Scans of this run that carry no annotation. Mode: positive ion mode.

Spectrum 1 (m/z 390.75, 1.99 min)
> 33 %: 149.023, 372.223
8–33 %: 169.133, 185.165, 226.118
≤ 8 %: 115.087, 129.102, 147.112, 167.034, 197.128, 198.123, 213.160, 244.129, 257.160, 258.144, 275.171, 337.186, 373.227

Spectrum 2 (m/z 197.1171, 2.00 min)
> 33 %: 109.065, 109.101, 119.086, 133.101, 137.096, 151.112, 161.096, 179.106, 197.116
8–33 %: 105.070, 107.086, 111.081, 121.101, 123.080, 137.060, 151.075, 161.132, 169.122

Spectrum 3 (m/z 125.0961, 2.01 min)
> 33 %: 107.086, 125.096
≤ 8 %: 105.070, 107.049, 109.065

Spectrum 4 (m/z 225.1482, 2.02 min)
> 33 %: 119.086, 121.101, 123.081, 139.075, 149.096, 207.137
8–33 %: 105.070, 107.086, 109.065, 111.081, 125.096, 137.096, 147.117, 161.132, 165.127, 167.106, 179.143, 189.127

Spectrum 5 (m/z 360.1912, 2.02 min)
> 33 %: 120.081, 213.123, 217.133
8–33 %: 116.071, 245.128
≤ 8 %: 126.055, 263.138

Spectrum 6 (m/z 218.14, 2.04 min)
> 33 %: 194.943
8–33 %: 120.081, 175.119, 176.933
≤ 8 %: 112.087, 138.066, 141.091, 166.086, 183.101, 212.954

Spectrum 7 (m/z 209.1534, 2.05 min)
> 33 %: 107.086, 109.065, 109.101, 121.101, 123.080, 125.096, 133.101, 139.112, 149.132, 151.112, 153.091, 163.148, 173.132, 191.143, 209.153
8–33 %: 123.117, 135.080, 149.096

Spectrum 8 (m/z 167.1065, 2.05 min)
> 33 %: 105.034, 107.086, 109.065, 121.101, 149.096, 167.106
8–33 %: 105.070, 125.096, 131.085, 149.060
≤ 8 %: 121.065, 123.081, 123.117, 125.060, 139.112, 143.975, 149.023, 149.132

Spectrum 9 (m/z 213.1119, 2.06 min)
> 33 %: 107.049, 163.075, 167.070, 213.110
8–33 %: 107.086, 109.065, 111.081, 121.101, 125.096, 135.080, 135.117, 137.096, 149.096, 153.091, 155.107, 159.116, 177.127, 195.103

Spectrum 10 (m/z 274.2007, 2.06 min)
> 33 %: 212.165, 215.128, 221.117, 230.175, 239.128, 256.190
8–33 %: 100.076, 101.060, 141.091, 153.091, 165.091, 169.086, 181.086, 193.122, 211.132, 274.200
≤ 8 %: 125.096, 179.107

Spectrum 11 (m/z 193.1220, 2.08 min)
> 33 %: 105.070, 119.086, 133.101, 147.117, 157.101, 175.112, 193.122
8–33 %: 107.086, 119.049, 121.065, 131.085, 133.065, 135.080, 147.080, 151.112, 161.059, 165.127, 169.973

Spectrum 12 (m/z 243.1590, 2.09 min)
> 33 %: 107.086, 125.096, 139.075, 149.096, 207.102, 207.138
8–33 %: 101.060, 109.065, 109.101, 119.085, 121.065, 123.081, 137.096, 143.107, 161.096, 167.107, 179.106, 189.127

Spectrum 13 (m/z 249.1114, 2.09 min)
> 33 %: 249.111
8–33 %: 131.085, 159.080, 161.096, 187.075, 189.091, 204.078, 231.101
≤ 8 %: 129.070, 143.086, 157.065, 171.080, 173.059, 173.096, 191.106, 199.075, 216.077, 221.116

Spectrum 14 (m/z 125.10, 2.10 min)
> 33 %: 107.086, 125.096
≤ 8 %: 105.070, 107.049, 109.065

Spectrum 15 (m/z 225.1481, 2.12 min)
> 33 %: 121.101, 123.080, 149.096, 207.137
8–33 %: 107.086, 109.065, 111.081, 119.086, 125.096, 137.096, 139.075, 147.117, 161.096, 161.132, 165.127, 167.107, 189.127, 225.147

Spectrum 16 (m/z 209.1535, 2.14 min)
> 33 %: 107.086, 109.101, 123.081, 125.096, 133.101, 151.112, 153.091, 173.132, 191.143, 209.153
8–33 %: 109.065, 121.101, 131.086, 135.080, 139.112, 149.096, 149.132, 163.148

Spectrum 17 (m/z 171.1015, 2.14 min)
> 33 %: 107.086, 125.096
8–33 %: 111.080, 135.080, 143.107, 153.091, 153.127, 171.101
≤ 8 %: 101.097, 105.070, 109.065, 109.101, 111.044, 117.070, 135.117, 139.039, 150.062, 151.070

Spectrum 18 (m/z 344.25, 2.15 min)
> 33 %: 199.180
8–33 %: 182.053, 185.165, 227.175, 231.170
≤ 8 %: 181.049

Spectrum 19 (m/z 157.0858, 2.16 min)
> 33 %: 111.081, 157.084
8–33 %: 121.065, 139.075, 139.112
≤ 8 %: 111.117, 115.964, 121.101, 126.956, 129.091, 142.078

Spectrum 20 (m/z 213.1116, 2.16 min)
> 33 %: 107.049, 163.075, 167.070, 213.112
8–33 %: 107.086, 109.065, 119.085, 125.096, 135.080, 135.117, 137.096, 149.096, 153.091, 155.107, 159.117, 177.127, 195.101, 195.138

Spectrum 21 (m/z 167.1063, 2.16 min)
> 33 %: 105.034, 107.086, 109.065, 121.101, 149.096, 167.106
8–33 %: 121.065, 123.081, 125.060, 125.096, 131.086, 149.023, 149.060
≤ 8 %: 105.070, 107.050, 139.112, 143.975, 149.132

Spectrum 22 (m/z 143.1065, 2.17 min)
> 33 %: 107.086, 125.096
8–33 %: 101.096, 120.024, 143.107
≤ 8 %: 102.014

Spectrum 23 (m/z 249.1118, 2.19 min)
> 33 %: 249.111
8–33 %: 131.085, 159.080, 161.096, 187.075, 189.091, 204.078, 231.101
≤ 8 %: 111.080, 129.070, 143.085, 157.065, 171.080, 175.097, 189.127, 213.111, 216.078, 221.117

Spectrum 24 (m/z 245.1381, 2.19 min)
> 33 %: 125.096, 189.112, 245.138
8–33 %: 107.086, 135.080, 153.091, 171.101, 221.993, 227.127
≤ 8 %: 105.034, 106.037, 109.101, 121.101, 123.080, 143.107, 163.111, 199.044, 227.058

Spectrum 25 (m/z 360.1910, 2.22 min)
> 33 %: 120.081, 213.123, 217.133
8–33 %: 116.071, 245.128
≤ 8 %: 126.055, 200.139, 201.123, 201.142

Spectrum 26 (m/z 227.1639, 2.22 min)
> 33 %: 109.101, 123.081, 125.096, 127.112, 133.101, 151.112, 209.153
8–33 %: 107.086, 119.086, 121.028, 121.101, 127.075, 135.080, 149.132, 167.143, 169.122, 173.132, 191.143

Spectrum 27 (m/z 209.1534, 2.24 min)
> 33 %: 123.081, 125.096, 133.101, 151.112
8–33 %: 105.070, 107.086, 109.065, 109.101, 119.086, 121.101, 131.085, 135.080, 149.132, 153.091, 167.143, 173.132, 191.143, 209.153

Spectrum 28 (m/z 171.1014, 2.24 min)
> 33 %: 107.086, 125.096
8–33 %: 111.080, 135.080, 143.107, 153.091, 171.101
≤ 8 %: 101.060, 101.096, 109.101, 111.045, 117.070, 135.117, 142.064, 151.070, 153.127

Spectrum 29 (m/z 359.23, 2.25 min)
> 33 %: 200.139
8–33 %: 141.102, 155.118, 183.113, 217.074, 235.085
≤ 8 %: 132.102, 138.091, 166.086, 171.113, 199.063, 228.134, 245.185, 255.169, 279.170, 283.164, 325.175

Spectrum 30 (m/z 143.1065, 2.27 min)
> 33 %: 107.086, 125.096
8–33 %: 101.096, 120.023, 143.106
≤ 8 %: 105.070

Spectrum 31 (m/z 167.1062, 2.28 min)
> 33 %: 105.034, 107.086, 121.101, 149.096, 167.106
8–33 %: 109.065, 125.096, 131.085, 149.132
≤ 8 %: 105.070, 109.101, 123.044, 123.080, 123.117, 139.112, 143.975, 149.024, 149.059

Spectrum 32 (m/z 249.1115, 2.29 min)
> 33 %: 249.111
8–33 %: 131.085, 159.080, 161.096, 187.075, 189.091, 204.078, 231.101
≤ 8 %: 129.070, 143.085, 145.064, 157.064, 171.080, 173.060, 199.075, 216.077, 219.102, 221.117

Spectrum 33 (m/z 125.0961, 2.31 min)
> 33 %: 125.096
8–33 %: 107.086
≤ 8 %: 105.070, 107.050, 109.065

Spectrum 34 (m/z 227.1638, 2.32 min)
> 33 %: 109.101, 123.080, 127.112, 151.112, 209.153
8–33 %: 107.086, 119.086, 121.101, 125.096, 127.075, 133.101, 135.080, 149.132, 167.143, 169.122, 173.132, 191.143
≤ 8 %: 109.065

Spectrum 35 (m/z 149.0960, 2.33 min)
> 33 %: 107.049, 131.085, 149.096
8–33 %: 105.034, 107.086, 121.029, 121.101, 131.049
≤ 8 %: 103.054, 105.070, 107.950, 111.044, 115.970, 116.062, 121.065, 125.961, 129.070, 130.966

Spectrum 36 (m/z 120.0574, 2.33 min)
> 33 %: 120.057
8–33 %: 114.971
≤ 8 %: 102.013, 102.092, 103.055

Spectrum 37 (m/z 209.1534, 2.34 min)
> 33 %: 123.080, 133.101, 151.112, 209.153
8–33 %: 105.070, 107.086, 109.065, 109.101, 121.101, 125.096, 131.085, 135.080, 149.096, 149.132, 151.075, 153.091, 173.132, 191.142

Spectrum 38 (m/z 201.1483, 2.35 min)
> 33 %: 109.101, 113.096, 119.085, 123.080, 137.096, 141.091, 183.137
8–33 %: 105.070, 107.086, 114.055, 121.101, 123.117, 137.132, 147.116, 165.127, 173.117, 183.101, 195.943

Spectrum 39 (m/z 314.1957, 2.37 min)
> 33 %: 120.081, 121.084
8–33 %: 125.059, 151.038, 152.042, 209.117, 210.120, 226.094
≤ 8 %: 110.072, 135.044, 141.090, 167.106, 191.106, 245.046, 251.149, 261.149, 279.121, 291.072

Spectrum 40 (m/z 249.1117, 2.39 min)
> 33 %: 249.112
8–33 %: 131.085, 159.080, 161.096, 187.075, 189.091, 204.078, 231.101
≤ 8 %: 129.070, 141.070, 143.085, 145.065, 157.065, 171.080, 173.059, 199.075, 216.078, 221.117

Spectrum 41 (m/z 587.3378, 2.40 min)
> 33 %: 185.092, 254.113, 272.124, 367.198
8–33 %: 157.097, 173.129, 181.049, 201.123, 203.139, 236.102, 249.112, 280.164, 298.177, 339.205, 349.187, 357.213, 385.205
≤ 8 %: 495.152

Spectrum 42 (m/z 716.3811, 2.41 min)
> 33 %: 157.097, 167.081, 185.092, 280.165, 298.176, 365.145, 383.156
8–33 %: 199.180, 227.175, 254.113, 278.114, 285.144, 383.264, 411.260, 450.235, 478.230, 496.240, 514.250

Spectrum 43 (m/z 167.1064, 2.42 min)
> 33 %: 105.034
8–33 %: 107.086, 121.101, 149.096, 167.106
≤ 8 %: 105.070, 109.065, 109.102, 121.065, 123.044, 125.096, 131.086, 139.112, 149.023, 149.060, 149.132

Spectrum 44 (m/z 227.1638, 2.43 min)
> 33 %: 109.101, 123.080, 151.112, 209.154
8–33 %: 107.086, 121.101, 125.096, 127.075, 127.112, 133.101, 149.132, 167.143, 169.122, 173.132, 191.143
≤ 8 %: 119.086, 135.080, 153.091

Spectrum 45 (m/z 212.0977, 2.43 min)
> 33 %: 106.037, 150.063
8–33 %: 105.034, 120.081, 149.060, 181.101
≤ 8 %: 126.063, 126.100, 148.120, 166.123, 176.115, 180.074, 194.127, 212.099

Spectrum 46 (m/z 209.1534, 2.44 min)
> 33 %: 109.101, 123.081, 133.101, 151.112, 209.153
8–33 %: 105.070, 107.086, 109.065, 119.086, 121.101, 131.086, 135.080, 149.096, 149.132, 153.091, 167.143, 173.132, 191.143

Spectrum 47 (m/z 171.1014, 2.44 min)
> 33 %: 107.086, 125.096
8–33 %: 111.081, 135.080
≤ 8 %: 101.097, 105.070, 109.065, 111.045, 117.070, 135.117, 139.039, 153.091

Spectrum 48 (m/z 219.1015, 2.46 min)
> 33 %: 189.091, 201.091, 219.101
8–33 %: 105.034, 129.070, 131.086, 141.070, 157.065, 159.080, 163.028, 169.064, 174.067, 175.075, 186.067, 191.106
≤ 8 %: 158.072, 159.116, 161.096

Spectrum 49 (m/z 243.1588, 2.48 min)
> 33 %: 107.086, 125.096, 143.107, 207.138
8–33 %: 105.070, 109.065, 109.101, 111.080, 119.086, 121.101, 123.080, 127.076, 133.101, 137.096, 139.075, 149.096, 161.096, 179.143

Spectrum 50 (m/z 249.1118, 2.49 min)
> 33 %: 249.112
8–33 %: 131.086, 159.080, 161.096, 187.075, 189.091, 204.078, 231.101
≤ 8 %: 128.062, 129.070, 143.085, 157.065, 171.080, 173.059, 199.075, 216.078, 219.101, 221.117

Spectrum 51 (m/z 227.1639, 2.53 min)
> 33 %: 109.101, 151.112
8–33 %: 107.086, 121.101, 123.080, 125.096, 127.112, 133.101, 149.132, 167.143, 169.122, 173.132, 191.143, 209.153
≤ 8 %: 119.086, 123.117, 127.075, 135.080

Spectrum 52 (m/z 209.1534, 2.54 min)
> 33 %: 109.101, 123.081, 133.101, 151.112, 209.153
8–33 %: 105.070, 107.086, 109.065, 119.086, 121.101, 131.085, 135.080, 149.096, 149.132, 153.091, 167.143, 173.132, 191.143

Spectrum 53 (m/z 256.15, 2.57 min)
> 33 %: 105.034, 143.036, 163.028, 245.069
8–33 %: 106.037, 149.059, 152.041, 221.117, 227.058
≤ 8 %: 119.085, 134.031, 145.018, 151.070, 181.038, 197.013, 233.069, 238.146, 256.154

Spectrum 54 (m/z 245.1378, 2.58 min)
> 33 %: 125.096, 189.112, 245.138
8–33 %: 107.086, 135.080, 153.091, 171.101, 227.128
≤ 8 %: 109.101, 117.070, 121.101, 139.112, 143.107, 163.112, 199.044, 227.059

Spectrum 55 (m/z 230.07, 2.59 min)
> 33 %: 105.034, 197.012
8–33 %: 149.060, 163.028, 207.054, 215.022
≤ 8 %: 106.037, 109.101, 110.105, 119.001, 145.017, 179.001, 181.038, 225.064

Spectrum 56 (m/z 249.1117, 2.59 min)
> 33 %: 249.112
8–33 %: 131.085, 159.080, 161.096, 187.075, 189.091, 204.078, 231.101
≤ 8 %: 129.070, 143.085, 145.065, 157.065, 170.072, 171.080, 173.059, 199.075, 216.078, 221.116

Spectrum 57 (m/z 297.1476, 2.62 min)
> 33 %: 107.049, 131.049, 133.065, 237.090, 279.136
8–33 %: 105.070, 132.057, 153.091, 159.080, 199.075, 211.075, 225.091
≤ 8 %: 109.065, 111.081, 125.096, 135.080, 149.060, 177.091

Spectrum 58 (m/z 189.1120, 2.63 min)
> 33 %: 125.096
8–33 %: 107.086, 135.080, 171.101, 189.112
≤ 8 %: 105.070, 111.081, 119.086, 131.085, 133.101, 143.106, 145.101, 147.080, 147.116, 153.091, 161.096, 165.982, 171.117

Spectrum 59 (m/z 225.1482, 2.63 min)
> 33 %: 207.138
8–33 %: 137.096, 149.096, 189.127, 225.147
≤ 8 %: 105.070, 107.086, 109.065, 119.086, 121.065, 121.101, 123.080, 125.096, 127.075, 135.080, 147.117, 161.096, 165.127

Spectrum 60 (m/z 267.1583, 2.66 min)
> 33 %: 209.117, 267.157
8–33 %: 121.101, 123.081, 125.060, 149.096, 167.107, 189.127, 191.106, 207.138, 231.138, 249.148
≤ 8 %: 101.060, 111.081, 163.112, 171.117, 197.117, 249.111

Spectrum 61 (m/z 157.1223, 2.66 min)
> 33 %: 121.101, 139.112
8–33 %: 111.081, 111.117, 157.122
≤ 8 %: 101.060, 115.964, 129.070, 139.076

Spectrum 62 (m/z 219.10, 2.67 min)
> 33 %: 105.034, 174.067, 189.091, 201.091, 219.101
8–33 %: 129.070, 131.085, 141.070, 157.065, 159.080, 163.028, 169.064, 175.075, 191.106
≤ 8 %: 143.036, 145.017, 149.060, 186.067

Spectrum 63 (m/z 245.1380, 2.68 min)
> 33 %: 125.096, 171.101, 189.112, 245.138
8–33 %: 107.086, 135.080, 153.091, 227.127
≤ 8 %: 109.101, 111.081, 143.106

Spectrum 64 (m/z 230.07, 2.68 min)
> 33 %: 105.034, 197.012
8–33 %: 149.060, 163.028, 207.054, 215.022
≤ 8 %: 106.037, 110.105, 119.002, 145.017, 179.002, 181.038

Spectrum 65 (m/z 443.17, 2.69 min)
> 33 %: 149.060, 233.078, 273.023, 291.034
8–33 %: 105.034, 187.008, 247.008
≤ 8 %: 220.992, 233.111, 273.072, 295.102, 303.069, 321.080, 339.091, 381.116

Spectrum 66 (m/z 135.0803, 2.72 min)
> 33 %: 107.086, 135.080
8–33 %: 117.070
≤ 8 %: 105.070, 107.049, 109.065, 115.054

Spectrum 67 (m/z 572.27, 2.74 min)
> 33 %: 167.070, 193.086
8–33 %: 163.075, 181.086, 355.153
≤ 8 %: 131.049, 151.075, 161.060, 177.091, 179.070, 181.050, 187.075, 201.091, 219.101, 233.117, 237.112, 323.127, 387.180

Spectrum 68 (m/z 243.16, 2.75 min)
> 33 %: 111.081, 137.132, 147.117, 165.127, 183.138
8–33 %: 105.070, 107.086, 109.065, 109.102, 119.086, 121.101, 123.081, 123.117, 133.101, 139.075, 207.138, 220.092, 225.148

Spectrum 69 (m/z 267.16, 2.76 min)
> 33 %: 191.106, 209.117, 249.148, 267.156
8–33 %: 111.081, 121.101, 123.080, 125.060, 125.096, 141.091, 149.096, 163.111, 167.107, 173.096, 189.127, 207.138, 213.127, 231.138

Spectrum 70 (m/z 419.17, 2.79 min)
> 33 %: 167.070, 205.086, 315.086, 330.109
8–33 %: 173.060, 187.075, 190.062, 217.086, 247.096, 291.101, 343.117, 383.148
≤ 8 %: 107.049, 145.065, 159.080, 323.127, 351.122, 368.125

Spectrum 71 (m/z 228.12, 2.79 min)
> 33 %: 149.060
8–33 %: 105.034, 210.148
≤ 8 %: 114.055, 122.104, 123.081, 175.112, 192.137, 223.076

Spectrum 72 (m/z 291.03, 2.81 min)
> 33 %: 220.992, 247.008, 273.023, 291.034
8–33 %: 105.034, 261.023
≤ 8 %: 105.070, 109.065, 116.966, 135.080, 145.101, 149.059, 163.111, 187.008, 202.981, 204.997, 219.013, 273.185

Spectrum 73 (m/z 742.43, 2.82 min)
> 33 %: 183.149, 211.144, 310.212
8–33 %: 185.165, 187.108, 213.159, 312.155, 425.239
≤ 8 %: 215.102, 228.171, 282.217, 326.171, 379.233, 395.302, 397.244, 423.296, 496.313, 524.307

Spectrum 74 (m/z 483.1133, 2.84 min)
> 33 %: 149.060
8–33 %: 105.034, 247.008, 273.023, 291.034
≤ 8 %: 220.992, 361.075

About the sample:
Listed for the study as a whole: Homo sapiens, Felis catus
Mass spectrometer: qExactive
Study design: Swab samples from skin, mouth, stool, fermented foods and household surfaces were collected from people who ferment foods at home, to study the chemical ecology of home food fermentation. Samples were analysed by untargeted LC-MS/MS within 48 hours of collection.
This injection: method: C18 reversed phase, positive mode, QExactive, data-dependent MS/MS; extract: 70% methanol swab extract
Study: Fermentation Festival Samples GNPS
Tags: Fermentation
